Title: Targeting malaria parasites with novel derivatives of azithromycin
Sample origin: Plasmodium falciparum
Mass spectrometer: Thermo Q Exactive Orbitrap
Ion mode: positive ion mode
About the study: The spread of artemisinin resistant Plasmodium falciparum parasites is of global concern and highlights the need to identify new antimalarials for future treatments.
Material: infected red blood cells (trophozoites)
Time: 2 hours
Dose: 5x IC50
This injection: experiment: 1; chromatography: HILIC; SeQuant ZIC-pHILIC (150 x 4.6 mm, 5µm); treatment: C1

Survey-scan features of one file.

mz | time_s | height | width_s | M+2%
705.582 | 245 | 5.7e5 | 21 | -
681.517 | 245 | 4.4e5 | 8 | -
450.285 | 245 | 4.3e5 | 11 | -
94.069 | 246 | 4.3e5 | 7 | -
1146.755 | 246 | 3.0e5 | 8 | -
87.511 | 247 | 3.5e5 | 10 | -
616.902 | 249 | 5.4e5 | 10 | -
556.396 | 249 | 4.0e5 | 5 | -
433.241 | 249 | 3.5e5 | 5 | -
845.619 | 250 | 2.0e7 | 26 | 17
93.958 | 250 | 1.1e6 | 26 | -
87.400 | 250 | 7.5e5 | 11 | -
675.542 | 250 | 7.0e5 | 19 | -
94.069 | 250 | 5.7e5 | 10 | -
86.952 | 250 | 5.6e5 | 10 | -
770.567 | 250 | 5.0e5 | 5 | -
689.558 | 250 | 5.0e5 | 12 | -
423.314 | 251 | 1.6e8 | 38 | -
373.255 | 251 | 9.6e5 | 22 | -
105.827 | 251 | 6.6e5 | 35 | -
536.399 | 251 | 4.4e5 | 15 | -
703.574 | 252 | 4.2e6 | 32 | -
744.496 | 252 | 5.9e5 | 18 | -
616.400 | 252 | 5.4e5 | 7 | -
731.602 | 252 | 4.1e5 | 7 | -
681.517 | 252 | 4.0e5 | 5 | -
788.541 | 252 | 3.4e5 | 25 | -
423.409 | 253 | 8.0e5 | 14 | -
423.362 | 253 | 5.8e5 | 10 | -
423.237 | 253 | 5.2e5 | 26 | -
702.561 | 253 | 3.3e5 | 28 | -
688.507 | 253 | 3.2e5 | 8 | -
423.255 | 254 | 1.1e6 | 38 | -
612.555 | 255 | 3.3e5 | 18 | -
207.159 | 257 | 3.5e6 | 12 | -
739.606 | 258 | 7.0e5 | 66 | -
423.084 | 258 | 3.2e5 | 16 | -
725.555 | 259 | 4.6e5 | 10 | -
743.539 | 259 | 3.0e5 | 11 | -
524.371 | 260 | 2.2e6 | 16 | -
